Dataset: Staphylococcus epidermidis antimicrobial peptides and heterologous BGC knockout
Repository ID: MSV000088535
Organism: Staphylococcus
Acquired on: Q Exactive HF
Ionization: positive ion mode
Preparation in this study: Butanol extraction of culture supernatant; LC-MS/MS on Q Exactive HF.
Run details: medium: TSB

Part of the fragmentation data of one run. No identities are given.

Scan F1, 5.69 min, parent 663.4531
	55.0279 = 33
	55.0313 = 14
	57.0706 = 219
	147.1167 = 22
	251.0469 = 38
	307.1090 = 15
	327.0779 = 417
	383.1405 = 515
	439.2030 = 647
	495.2658 = 999
	551.3285 = 381
	607.3909 = 80

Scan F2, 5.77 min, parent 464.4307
	57.0705 = 125
	63.9829 = 28
	71.0864 = 32
	74.0970 = 999
	89.0604 = 57
	90.8620 = 35
	200.1191 = 26
	217.0688 = 175
	303.3095 = 31
	303.3425 = 40
	357.3902 = 26

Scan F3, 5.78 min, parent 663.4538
	57.0705 = 313
	74.0968 = 138
	149.1772 = 41
	303.3240 = 83
	327.0781 = 452
	347.8870 = 41
	383.1393 = 495
	425.6838 = 44
	439.2031 = 708
	465.2507 = 43
	495.2661 = 999
	503.4077 = 40
	551.3279 = 395
	607.3876 = 99

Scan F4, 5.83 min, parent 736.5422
	57.0706 = 132
	74.0970 = 999
	217.2019 = 33
	327.0792 = 25
	383.1398 = 42
	439.2020 = 60
	495.2660 = 104
	551.3276 = 44
	607.3911 = 39
	663.4508 = 11

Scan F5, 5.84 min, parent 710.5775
	57.0705 = 114
	74.0971 = 999
	132.8472 = 52
	211.1293 = 54
	247.7201 = 61
	249.9778 = 53
	344.0587 = 61
	408.3965 = 50

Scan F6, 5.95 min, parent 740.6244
	55.0464 = 34
	57.0707 = 118
	59.0499 = 157
	74.0970 = 999
	76.0641 = 35
	96.9738 = 35
	108.9934 = 37
	142.0745 = 43
	151.9580 = 36
	175.1047 = 46
	297.2563 = 37
	303.3289 = 112
	357.9260 = 42
	357.9786 = 41
	374.1569 = 39

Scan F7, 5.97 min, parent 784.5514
	57.0706 = 120
	74.0971 = 999
	219.0589 = 173
	219.0821 = 74
	303.3398 = 74
	317.9956 = 42
	504.3914 = 41

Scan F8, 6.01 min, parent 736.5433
	57.0706 = 120
	74.0970 = 999
	327.0789 = 15
	345.1631 = 11
	383.1401 = 40
	439.2037 = 65
	495.2653 = 122
	551.3278 = 135
	607.3911 = 80
	663.4557 = 50

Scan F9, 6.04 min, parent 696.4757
	57.0706 = 117
	74.0970 = 999
	246.1179 = 63
	303.3351 = 101

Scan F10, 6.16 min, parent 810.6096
	57.0706 = 150
	71.9567 = 42
	74.0971 = 999
	75.9399 = 52
	219.1317 = 52
	303.3105 = 96
	303.3503 = 141
	721.5833 = 72

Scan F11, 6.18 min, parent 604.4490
	57.0706 = 132
	74.0970 = 999
	197.1853 = 46
	198.1368 = 39
	200.7853 = 39
	217.1256 = 296
	234.2479 = 41
	235.7776 = 52
	251.0473 = 68
	303.3188 = 73
	305.9869 = 39
	307.1086 = 154
	363.1723 = 151
	599.9609 = 52

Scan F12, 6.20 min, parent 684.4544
	51.0220 = 17
	57.0705 = 169
	68.9228 = 19
	74.0971 = 999
	86.9642 = 19
	89.0600 = 30
	135.9958 = 18
	303.3184 = 31
	311.0813 = 36
	367.1425 = 25
	387.0696 = 21
	387.1161 = 250
	411.9877 = 20
	443.1765 = 367
	499.2398 = 789
	555.2080 = 22
	555.3016 = 268
	611.3627 = 77

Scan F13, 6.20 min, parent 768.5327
	57.0706 = 169
	74.0970 = 999
	183.8613 = 30
	367.1101 = 76
	479.2333 = 98
	535.2976 = 111
	591.3559 = 86
	647.4252 = 92

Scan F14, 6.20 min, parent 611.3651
	57.0706 = 178
	74.0968 = 44
	148.1709 = 31
	156.9521 = 30
	219.0526 = 61
	219.0769 = 75
	303.3233 = 34
	311.0830 = 123
	387.1136 = 544
	398.0862 = 39
	443.1764 = 570
	499.2397 = 999
	555.3002 = 143

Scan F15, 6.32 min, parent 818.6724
	57.0706 = 114
	59.0498 = 68
	74.0970 = 999
	91.8794 = 28
	117.0910 = 33
	206.1019 = 31
	219.0577 = 115
	303.3322 = 35
	471.4870 = 33
	495.2857 = 33
	527.7688 = 31
	571.6721 = 29
	678.5975 = 29

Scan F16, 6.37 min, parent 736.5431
	57.0706 = 131
	74.0970 = 999
	303.3329 = 32
	327.0783 = 26
	383.1381 = 47
	439.2042 = 70
	495.2660 = 110
	551.3271 = 46
	607.3874 = 31
	663.4377 = 10

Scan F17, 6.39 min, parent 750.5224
	57.0706 = 178
	74.0970 = 999
	275.2325 = 50
	303.3304 = 130
	693.3536 = 110
	709.3797 = 319

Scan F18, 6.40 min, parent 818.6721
	57.0706 = 121
	59.0497 = 27
	74.0970 = 999
	150.9581 = 23
	154.9410 = 22
	303.3141 = 27
	465.7455 = 23
	488.4019 = 26

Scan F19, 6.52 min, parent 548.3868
	57.0705 = 110
	74.0970 = 999
	124.0430 = 25
	210.1851 = 42
	217.0384 = 91
	217.0605 = 92
	217.0826 = 39
	217.1481 = 32
	217.1798 = 109
	217.2166 = 30
	451.9873 = 28

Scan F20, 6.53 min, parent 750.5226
	57.0707 = 128
	74.0970 = 999
	89.0595 = 33
	144.8570 = 32
	219.0521 = 130
	255.2322 = 35
	283.2625 = 82
	303.3447 = 35
	693.3491 = 109
	709.3799 = 340

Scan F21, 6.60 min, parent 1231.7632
	87.0150 = 53
	136.8586 = 61
	190.2003 = 56
	219.0429 = 190
	219.1745 = 136
	455.9228 = 55
	536.5227 = 53
	592.6349 = 70
	889.0201 = 78
	1175.6864 = 183
	1231.7666 = 999

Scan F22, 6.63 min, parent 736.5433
	57.0706 = 128
	74.0971 = 999
	303.3276 = 16
	327.0779 = 24
	383.1421 = 36
	439.2042 = 74
	495.2670 = 117
	551.3259 = 46
	607.3883 = 30

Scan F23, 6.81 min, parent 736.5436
	57.0706 = 115
	74.0970 = 999
	219.0324 = 23
	303.3210 = 12
	312.3268 = 10
	327.0786 = 19
	383.1423 = 48
	439.2050 = 70
	495.2658 = 105
	551.3307 = 59
	607.3875 = 31
	613.2651 = 11

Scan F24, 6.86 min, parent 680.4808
	57.0706 = 123
	74.0970 = 999
	83.0206 = 29
	149.0798 = 27
	207.7961 = 30
	219.0415 = 125
	278.9460 = 28
	303.3362 = 51
	327.0751 = 30
	397.1556 = 39
	464.8068 = 33
	467.2383 = 31
	537.3124 = 56

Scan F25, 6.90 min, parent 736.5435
	57.0706 = 144
	74.0970 = 999
	76.8875 = 11
	218.0867 = 36
	218.1125 = 19
	301.3551 = 10
	303.3083 = 12
	327.0779 = 34
	383.1433 = 53
	439.2017 = 88
	495.2655 = 112
	551.3295 = 77
	607.3890 = 60
	663.4532 = 11

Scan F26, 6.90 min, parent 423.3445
	73.9015 = 53
	103.0891 = 54
	107.0577 = 49
	210.8434 = 59
	219.0363 = 170
	396.3914 = 72
	423.3440 = 999

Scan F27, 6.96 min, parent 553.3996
	62.9824 = 52
	144.0158 = 286
	219.0410 = 89
	219.0656 = 153
	303.3406 = 82
	553.3984 = 999

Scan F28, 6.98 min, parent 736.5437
	57.0706 = 115
	74.0970 = 999
	151.0037 = 11
	219.0155 = 11
	219.0386 = 24
	219.0602 = 18
	285.0843 = 13
	290.2106 = 11
	303.3192 = 20
	327.0777 = 44
	361.3196 = 14
	383.1417 = 52
	439.2037 = 94
	441.6647 = 16
	495.2649 = 107
	497.4604 = 12
	551.3268 = 69
	607.3878 = 43

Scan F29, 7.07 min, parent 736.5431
	57.0706 = 118
	67.8993 = 12
	74.0970 = 999
	219.0337 = 21
	219.0555 = 33
	221.0557 = 14
	303.3373 = 15
	313.6820 = 10
	327.0776 = 22
	383.1411 = 66
	392.3173 = 12
	411.8279 = 12
	439.2036 = 77
	495.2659 = 106
	551.3271 = 68
	607.3853 = 33

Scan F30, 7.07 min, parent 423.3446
	156.9460 = 45
	218.0626 = 58
	218.0975 = 121
	218.1321 = 61
	285.2057 = 52
	303.3304 = 74
	423.3449 = 999

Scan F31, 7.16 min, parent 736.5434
	57.0706 = 117
	74.0970 = 999
	219.1125 = 24
	219.1348 = 39
	249.0714 = 13
	312.3379 = 12
	327.0760 = 23
	383.1416 = 43
	439.2021 = 59
	472.1472 = 16
	495.2650 = 111
	551.3326 = 56
	607.3873 = 48

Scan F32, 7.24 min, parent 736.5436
	57.0706 = 120
	74.0970 = 999
	106.0998 = 15
	219.1184 = 44
	383.1413 = 42
	439.2039 = 56
	495.2661 = 114
	543.1815 = 16
	551.3287 = 65
	607.3896 = 56

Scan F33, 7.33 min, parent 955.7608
	95.0862 = 55
	179.8141 = 51
	257.7989 = 50
	303.3441 = 125
	442.2133 = 47
	657.5035 = 204
	955.7661 = 999

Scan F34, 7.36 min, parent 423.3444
	65.9623 = 30
	120.9260 = 33
	217.1914 = 117
	217.2181 = 107
	303.3121 = 42
	303.3452 = 45
	423.3449 = 999

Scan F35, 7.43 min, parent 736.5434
	55.0272 = 14
	57.0706 = 118
	74.0970 = 999
	200.9546 = 16
	256.8898 = 13
	303.3237 = 35
	327.0773 = 28
	383.1408 = 59
	439.2043 = 67
	495.2665 = 129
	551.3281 = 57
	607.3870 = 41
	631.1338 = 22
	636.7615 = 18
	663.4565 = 22
	672.4624 = 17
	691.4047 = 16

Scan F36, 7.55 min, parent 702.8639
	90.9771 = 853
	158.9640 = 647
	218.8657 = 59
	226.9513 = 999
	303.3210 = 16
	362.9260 = 35

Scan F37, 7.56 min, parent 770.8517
	90.9771 = 618
	158.9641 = 592
	226.9514 = 999
	294.9388 = 35
	362.9265 = 90
	430.9136 = 14

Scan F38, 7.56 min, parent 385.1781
	73.0290 = 359
	90.9771 = 93
	92.1243 = 57
	93.8946 = 54
	174.0760 = 457
	206.8977 = 64
	219.0540 = 222
	303.3262 = 73
	317.1347 = 316
	385.1784 = 999

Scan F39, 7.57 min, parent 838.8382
	90.9771 = 356
	158.9640 = 373
	165.0473 = 45
	226.9514 = 999
	294.9395 = 72
	303.3311 = 162
	362.9266 = 228
	392.3941 = 41
	430.9121 = 56
	518.0465 = 50
